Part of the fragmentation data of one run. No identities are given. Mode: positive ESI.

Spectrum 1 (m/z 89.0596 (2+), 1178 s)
65.7636	24
66.5444	22
72.0444	125
73.0194	24
77.9847	24
80.3172	34
81.4478	28
87.0041	74
89.0597	999
95.5874	26

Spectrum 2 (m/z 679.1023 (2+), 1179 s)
104.9923	343
186.9953	584
217.0559	40
265.0168	51
268.9146	68
268.9980	168
322.0380	118
323.0220	142
340.0484	892
341.0561	63
354.0101	67
372.0205	969
374.0361	925
406.0082	999
421.0192	71
493.0408	40
550.0627	175
679.1027	88

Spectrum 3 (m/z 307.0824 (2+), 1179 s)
76.0215	64
76.0393	174
84.0444	999
102.0550	34
130.0499	535
131.0452	96
140.0164	51
142.0498	37
162.0219	70
177.0328	269
179.0485	169
199.0714	35
211.0204	35
231.0431	280
233.0587	39
235.0203	153
243.0432	61
257.0763	68

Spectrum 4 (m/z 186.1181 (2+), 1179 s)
91.6231	23
124.9375	999
142.9482	26
167.9797	28
186.1181	169

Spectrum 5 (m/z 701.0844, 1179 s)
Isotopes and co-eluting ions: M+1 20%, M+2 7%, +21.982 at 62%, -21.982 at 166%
189.0246	240
220.9965	200
223.0122	172
300.0561	101
301.0402	122
318.0667	232
332.0281	130
333.0121	92
335.0277	81
340.0486	369
350.0386	615
352.0543	267
372.0205	999
374.0361	565
384.0264	103
394.0025	124
406.0083	372
701.0850	87

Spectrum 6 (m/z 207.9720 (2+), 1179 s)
62.9819	104
104.0082	40
106.0239	680
139.1230	49
148.9351	524
164.9300	354
165.1386	269
165.9640	20
189.9616	30
205.9564	16
207.9721	999

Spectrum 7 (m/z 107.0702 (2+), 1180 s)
63.0442	59
64.4475	22
68.8669	20
71.7341	21
73.0411	21
79.5883	23
79.8764	22
83.9064	22
89.0597	999
91.0542	30
91.6223	30
107.0703	35
111.7609	22

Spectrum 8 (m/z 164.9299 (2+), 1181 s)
62.9819	389
164.9301	999

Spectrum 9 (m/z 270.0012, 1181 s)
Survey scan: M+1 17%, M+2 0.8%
104.9923	999
105.9956	494

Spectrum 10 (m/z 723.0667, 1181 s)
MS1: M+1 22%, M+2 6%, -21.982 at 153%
265.0168	21
282.0432	28
340.0485	101
372.0206	999
374.0362	718
406.0084	43

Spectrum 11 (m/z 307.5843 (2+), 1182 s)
76.0215	92
76.0393	165
84.0444	999
85.0477	57
130.0499	547
131.0452	89
131.0530	52
140.0164	52
142.0499	38
162.0219	105
177.0328	236
179.0484	166
231.0431	258
232.0469	42
233.0586	41
235.0203	127
243.0430	55
257.0763	66

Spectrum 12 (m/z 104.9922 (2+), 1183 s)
50.2189	463
52.9065	373
53.9632	351
54.5733	358
59.5520	401
60.4874	373
64.2558	425
65.1256	459
69.6349	438
75.0731	425
80.8747	482
83.9472	416
88.6143	427
91.6222	999
95.0884	515
96.9258	448

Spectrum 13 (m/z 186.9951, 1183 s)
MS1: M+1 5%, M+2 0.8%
104.9923	999

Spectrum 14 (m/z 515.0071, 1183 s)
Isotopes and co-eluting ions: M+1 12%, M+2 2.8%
104.9923	999
186.9120	23
186.9953	682
268.9145	26
268.9980	42

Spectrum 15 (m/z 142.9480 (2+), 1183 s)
124.9375	999
125.1074	47
142.9481	679
150.9689	40

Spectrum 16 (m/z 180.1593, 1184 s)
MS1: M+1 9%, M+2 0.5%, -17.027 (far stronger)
70.8900	399
92.1075	418
111.0915	462
137.1076	475
144.1663	478
162.0912	416
163.1232	999

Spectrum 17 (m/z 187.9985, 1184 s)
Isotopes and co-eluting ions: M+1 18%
88.0216	21
104.9923	999
105.9957	961
126.9418	23

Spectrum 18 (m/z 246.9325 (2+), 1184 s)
62.9819	23
82.9449	105
104.9923	64
164.9301	999
186.9121	85
204.9226	30

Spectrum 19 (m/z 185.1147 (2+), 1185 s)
53.3507	8
54.9578	11
57.1072	10
59.1577	9
59.3084	8
61.1684	9
75.5333	10
79.5863	11
82.2522	11
82.9445	10
91.6217	14
93.5647	10
104.3354	11
169.7219	12
177.5704	10
182.2236	10
185.1149	999

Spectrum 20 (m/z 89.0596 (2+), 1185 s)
52.6990	33
55.3249	27
55.4820	27
56.4265	26
65.5655	31
66.0213	29
69.4213	33
71.3991	30
72.0444	156
72.5200	28
72.9371	41
74.9121	31
74.9885	33
87.0039	72
89.0597	999
91.6223	341
92.4163	32

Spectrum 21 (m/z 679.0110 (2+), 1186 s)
104.9923	580
186.9119	22
186.9953	999
268.9146	138
268.9980	314
340.0485	38
350.9175	42
372.0206	45
374.0362	41
406.0084	44

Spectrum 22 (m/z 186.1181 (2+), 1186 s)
124.9375	999
142.9482	30
167.9799	35
186.1182	135

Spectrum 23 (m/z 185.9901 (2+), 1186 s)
124.9375	999
142.9482	31
167.9796	30

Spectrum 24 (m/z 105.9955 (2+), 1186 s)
55.2057	28
56.4872	31
56.7511	30
60.0447	999
63.2216	30
64.9274	38
72.0444	398
88.0393	220
89.6156	42
94.4843	32
114.9380	33
124.8344	39

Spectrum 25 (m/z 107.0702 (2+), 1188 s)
51.0949	22
52.9938	22
54.5499	25
56.2615	23
58.9460	22
59.5219	24
59.7727	21
60.7906	25
62.1685	23
63.0442	47
64.1606	25
74.5835	24
89.0597	999
91.6231	34
101.1472	27
102.5257	26
108.9350	28
117.4655	25

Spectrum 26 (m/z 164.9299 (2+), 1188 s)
62.9819	415
164.9301	999

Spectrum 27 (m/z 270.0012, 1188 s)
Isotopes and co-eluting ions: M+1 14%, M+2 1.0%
104.9923	999
105.9957	479

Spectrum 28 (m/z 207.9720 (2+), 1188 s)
62.9819	94
104.0082	41
106.0239	681
139.1230	43
148.9352	522
164.9301	344
165.1387	264
165.9642	20
187.9460	14
189.9618	39
207.9722	999

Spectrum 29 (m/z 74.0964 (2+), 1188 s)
56.0498	14
57.0338	14
74.0964	999

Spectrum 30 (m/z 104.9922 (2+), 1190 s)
55.0846	705
56.2018	671
64.3696	649
72.0075	644
80.2000	611
84.6102	615
89.1943	673
91.6232	999
102.5894	637
104.9921	748
113.6655	694
117.5912	718

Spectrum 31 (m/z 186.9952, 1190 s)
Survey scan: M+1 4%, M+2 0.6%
104.9923	999

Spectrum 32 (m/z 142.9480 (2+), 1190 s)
72.9371	27
83.0855	22
124.9376	999
125.1074	60
132.9582	43
142.9482	550
150.9690	23

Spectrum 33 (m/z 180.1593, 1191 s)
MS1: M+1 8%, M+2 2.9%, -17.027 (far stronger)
73.1033	514
98.0745	516
108.9382	520
137.1076	664
163.1232	999

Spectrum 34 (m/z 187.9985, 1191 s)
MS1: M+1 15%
104.9923	999
105.9957	930
126.9419	34

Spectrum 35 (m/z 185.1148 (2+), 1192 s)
50.0470	8
51.7885	8
51.8113	9
53.1530	8
55.6073	8
60.2002	8
62.6295	10
64.3441	8
80.3430	9
87.0996	11
88.2542	9
110.2177	9
120.1822	10
144.7882	11
182.1152	11
185.1149	999

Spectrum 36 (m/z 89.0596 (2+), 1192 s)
50.2517	24
50.7081	24
56.0780	29
56.4213	26
57.9521	28
58.0291	31
60.2180	28
71.0685	39
72.0444	156
72.0809	45
76.8217	27
77.9986	40
87.0041	163
89.0597	999
91.6213	220
91.6243	78
103.6532	32
109.9461	32

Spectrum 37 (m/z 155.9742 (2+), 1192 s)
58.0654	63
70.9579	298
72.9372	70
88.9684	130
90.9477	50
95.0604	26
110.0713	422
111.9844	371
114.9474	22
129.9951	78
132.9583	836
150.9689	999
155.9743	88
168.9794	25
173.9849	58

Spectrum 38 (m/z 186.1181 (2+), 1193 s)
124.9376	999
142.9482	33
167.9798	32
186.1182	157

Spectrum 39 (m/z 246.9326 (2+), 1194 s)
82.9449	101
104.9923	66
164.9301	999
186.9120	92
204.9226	29

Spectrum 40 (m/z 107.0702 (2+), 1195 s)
50.4242	23
52.2739	30
53.3444	27
55.1641	24
57.1155	25
57.1326	23
61.0608	25
63.0443	66
66.1985	29
72.0524	27
75.3638	31
79.0543	35
84.8685	27
85.7687	32
89.0597	999
97.5235	27
104.4155	28
107.0704	45

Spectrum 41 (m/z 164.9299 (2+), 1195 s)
62.9819	404
91.6223	11
164.9301	999

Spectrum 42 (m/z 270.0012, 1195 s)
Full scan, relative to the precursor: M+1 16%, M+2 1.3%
104.9924	999
105.9957	500

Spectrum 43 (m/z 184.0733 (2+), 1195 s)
60.0811	127
71.0730	16
86.0964	597
98.9842	18
104.1070	18
124.9999	415
184.0734	999

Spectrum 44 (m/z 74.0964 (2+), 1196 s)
56.0498	14
57.0338	13
74.0964	999

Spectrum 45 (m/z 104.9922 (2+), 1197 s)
56.4093	414
57.3427	449
80.2075	552
82.4667	472
88.3722	487
91.6225	999
111.1104	486
120.8087	585

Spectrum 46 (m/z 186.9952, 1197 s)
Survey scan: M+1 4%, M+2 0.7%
104.9923	999

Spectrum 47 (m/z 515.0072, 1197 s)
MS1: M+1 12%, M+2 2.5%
104.9923	999
186.9119	23
186.9953	683
268.9146	32
268.9980	40
372.0205	33

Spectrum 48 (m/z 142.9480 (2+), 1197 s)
55.0546	26
70.9578	48
72.0808	26
72.9372	25
124.9376	999
125.1075	77
132.9585	78
142.9481	611
150.9689	49

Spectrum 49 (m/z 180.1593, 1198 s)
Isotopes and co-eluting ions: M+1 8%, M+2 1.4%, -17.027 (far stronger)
51.9820	432
90.9112	481
100.0974	475
135.1591	623
137.1075	933
163.1230	999
172.9476	593

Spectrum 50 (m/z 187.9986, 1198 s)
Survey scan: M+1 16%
88.0216	43
104.9923	999
105.9957	974
146.9819	36

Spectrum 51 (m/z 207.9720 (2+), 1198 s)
62.9819	89
70.0652	14
86.0964	17
104.0083	42
106.0239	641
139.1230	55
148.9352	505
148.9860	49
164.9301	343
165.1387	441
165.9643	17
189.9618	28
207.9722	999

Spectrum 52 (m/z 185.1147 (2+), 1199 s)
51.4850	11
55.5000	9
56.1537	8
57.3666	9
61.0512	9
62.7472	9
87.0998	186
114.3901	10
125.0000	75
126.0033	26
180.1558	12
185.1149	999
202.0531	11
203.0815	13

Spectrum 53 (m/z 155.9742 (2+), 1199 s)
58.0654	24
70.9579	337
72.9371	74
88.9684	111
90.9477	58
95.0603	26
110.0713	383
111.9844	387
114.9475	25
129.9951	93
132.9583	928
150.9689	999
155.9742	88
168.9794	29
173.9849	63

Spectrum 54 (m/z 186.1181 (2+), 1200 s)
86.0964	63
124.9376	999
127.0041	41
142.9482	29
167.9796	35
186.1183	176

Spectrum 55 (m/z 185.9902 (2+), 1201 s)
86.0964	61
124.9376	999
127.0042	31
142.9482	43
167.9799	34
185.9903	22

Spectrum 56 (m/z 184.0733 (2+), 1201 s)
60.0810	126
71.0730	17
86.0964	597
98.9842	18
104.1070	15
124.9999	389
184.0734	999

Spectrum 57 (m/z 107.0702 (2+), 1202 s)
56.0470	23
56.7712	25
59.1235	23
62.2507	23
63.0443	57
63.7467	24
66.3700	23
70.7735	24
71.0951	23
71.9443	27
84.6175	27
89.0597	999
96.1294	28
99.8673	25
102.3406	24
108.8595	29
117.2018	33
119.3306	25

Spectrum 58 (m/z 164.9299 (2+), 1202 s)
62.9819	422
142.0349	12
164.9301	999

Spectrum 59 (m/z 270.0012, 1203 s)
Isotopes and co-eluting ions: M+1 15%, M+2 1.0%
104.9923	999
105.9956	477

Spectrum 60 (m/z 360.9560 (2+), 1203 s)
104.9923	999
129.0182	69
296.8806	52

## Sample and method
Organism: Mus musculus
Instrument: Thermo Exactive Plus Orbitrap
Genotype: wild type
Treatment: LPS
Method: HILIC, positive mode
Time: 9 h
Material: bone marrow-derived macrophages
Sample: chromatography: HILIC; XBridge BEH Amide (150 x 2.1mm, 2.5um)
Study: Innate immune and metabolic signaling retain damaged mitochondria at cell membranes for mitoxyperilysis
